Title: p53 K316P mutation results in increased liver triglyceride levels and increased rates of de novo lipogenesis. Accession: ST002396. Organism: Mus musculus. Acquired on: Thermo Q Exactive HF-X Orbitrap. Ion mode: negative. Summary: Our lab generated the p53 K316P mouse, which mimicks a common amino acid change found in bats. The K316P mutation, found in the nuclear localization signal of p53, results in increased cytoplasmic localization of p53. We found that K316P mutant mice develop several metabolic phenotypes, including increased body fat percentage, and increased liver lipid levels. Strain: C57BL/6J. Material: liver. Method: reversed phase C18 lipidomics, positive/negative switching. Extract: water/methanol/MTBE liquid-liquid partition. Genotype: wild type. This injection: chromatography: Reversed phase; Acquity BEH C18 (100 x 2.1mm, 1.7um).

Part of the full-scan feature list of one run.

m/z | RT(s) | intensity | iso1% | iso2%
324.9915 | 7 | 5.7e4 | - | -
542.0898 | 11 | 9.0e4 | - | -
579.0527 | 12 | 8.2e4 | - | -
234.7614 | 12 | 7.5e4 | - | -
411.0063 | 13 | 7.9e4 | - | -
305.0228 | 14 | 1.0e5 | - | -
1216.8315 | 14 | 7.2e4 | - | -
242.9865 | 16 | 8.2e4 | - | -
1265.9805 | 18 | 1.2e5 | - | -
498.0427 | 18 | 1.1e5 | - | -
648.0468 | 18 | 1.0e5 | - | -
894.0440 | 18 | 8.2e4 | - | -
249.9781 | 18 | 6.1e4 | - | -
381.2327 | 19 | 1.2e5 | - | -
630.0433 | 19 | 8.6e4 | - | -
862.5793 | 20 | 2.8e5 | - | -
864.5362 | 20 | 1.6e5 | - | -
1800.1188 | 20 | 1.1e5 | - | -
294.1832 | 20 | 7.2e4 | - | -
218.9879 | 20 | 6.2e4 | - | -
320.8866 | 21 | 1.0e5 | - | -
350.9887 | 21 | 8.5e4 | - | -
862.6320 | 21 | 3.0e5 | - | -
391.0009 | 22 | 6.5e4 | - | -
327.0056 | 23 | 5.7e4 | - | -
367.0185 | 24 | 7.0e4 | - | -
321.2108 | 26 | 1.2e5 | - | -
581.0524 | 27 | 9.0e4 | - | -
340.2036 | 28 | 9.4e4 | - | -
218.7560 | 28 | 9.2e4 | - | -
221.8421 | 28 | 8.0e4 | - | -
497.0960 | 28 | 7.5e4 | - | -
284.0203 | 29 | 1.2e5 | - | -
219.8453 | 29 | 1.1e5 | - | -
1228.8301 | 30 | 1.3e5 | - | -
332.9980 | 30 | 1.0e5 | - | -
218.7512 | 31 | 2.6e5 | - | -
298.9937 | 31 | 7.4e4 | - | -
454.0367 | 32 | 7.1e4 | - | -
300.9915 | 33 | 8.6e4 | - | -
498.0427 | 33 | 8.3e4 | - | -
306.9996 | 33 | 8.1e4 | - | -
266.9867 | 33 | 7.4e4 | - | -
258.0204 | 34 | 9.4e4 | - | -
863.6031 | 36 | 1.7e5 | - | -
861.6152 | 36 | 1.1e5 | - | -
254.9866 | 36 | 1.1e5 | - | -
327.0056 | 36 | 1.0e5 | - | -
206.9724 | 38 | 1.1e5 | - | -
314.9873 | 38 | 8.4e4 | - | -
864.5188 | 39 | 1.4e5 | - | -
485.2792 | 39 | 7.3e4 | - | -
1665.9550 | 40 | 1.6e5 | - | -
294.1828 | 40 | 9.2e4 | - | -
579.0524 | 40 | 8.0e4 | - | -
1075.0744 | 41 | 1.5e5 | - | -
379.0007 | 41 | 6.9e4 | - | -
683.0449 | 42 | 1.1e5 | - | -
218.7472 | 43 | 2.4e5 | - | -
440.9996 | 43 | 9.5e4 | - | -
340.2035 | 43 | 8.0e4 | - | -
1799.1158 | 44 | 2.1e5 | 73 | -
680.0372 | 44 | 1.4e5 | - | -
454.0365 | 45 | 1.2e5 | - | -
441.2532 | 45 | 9.5e4 | - | -
229.0716 | 46 | 8.1e4 | - | -
442.0193 | 46 | 7.8e4 | - | -
1198.8167 | 47 | 8.7e4 | - | -
306.9997 | 47 | 7.8e4 | - | -
861.5949 | 48 | 1.1e5 | - | -
286.9930 | 48 | 1.1e5 | - | -
794.0707 | 48 | 9.6e4 | - | -
863.5052 | 49 | 2.7e5 | - | -
497.0960 | 49 | 1.0e5 | - | -
332.9978 | 49 | 6.9e4 | - | -
257.0049 | 49 | 6.7e4 | - | -
305.0227 | 51 | 9.4e4 | - | -
376.9865 | 51 | 6.3e4 | - | -
302.0307 | 52 | 1.3e5 | - | -
542.0891 | 53 | 1.2e5 | - | -
1228.8309 | 53 | 1.1e5 | - | -
373.0111 | 53 | 6.7e4 | - | -
331.0218 | 54 | 1.1e5 | - | -
862.5794 | 55 | 2.1e5 | - | -
843.0648 | 55 | 1.3e5 | - | -
894.0433 | 55 | 8.4e4 | - | -
254.9863 | 56 | 7.6e4 | - | -
347.0124 | 57 | 7.4e4 | - | -
425.2589 | 57 | 6.0e4 | - | -
415.0014 | 57 | 5.9e4 | - | -
863.5285 | 58 | 4.4e5 | - | -
218.7417 | 58 | 1.5e5 | - | -
910.0420 | 58 | 9.1e4 | - | -
266.9868 | 58 | 8.5e4 | - | -
206.9724 | 58 | 7.3e4 | - | -
307.0000 | 60 | 1.0e5 | - | -
862.5289 | 61 | 1.3e5 | - | -
258.0204 | 61 | 9.7e4 | - | -
1265.9813 | 62 | 9.8e4 | - | -
1185.8340 | 64 | 1.2e5 | - | -
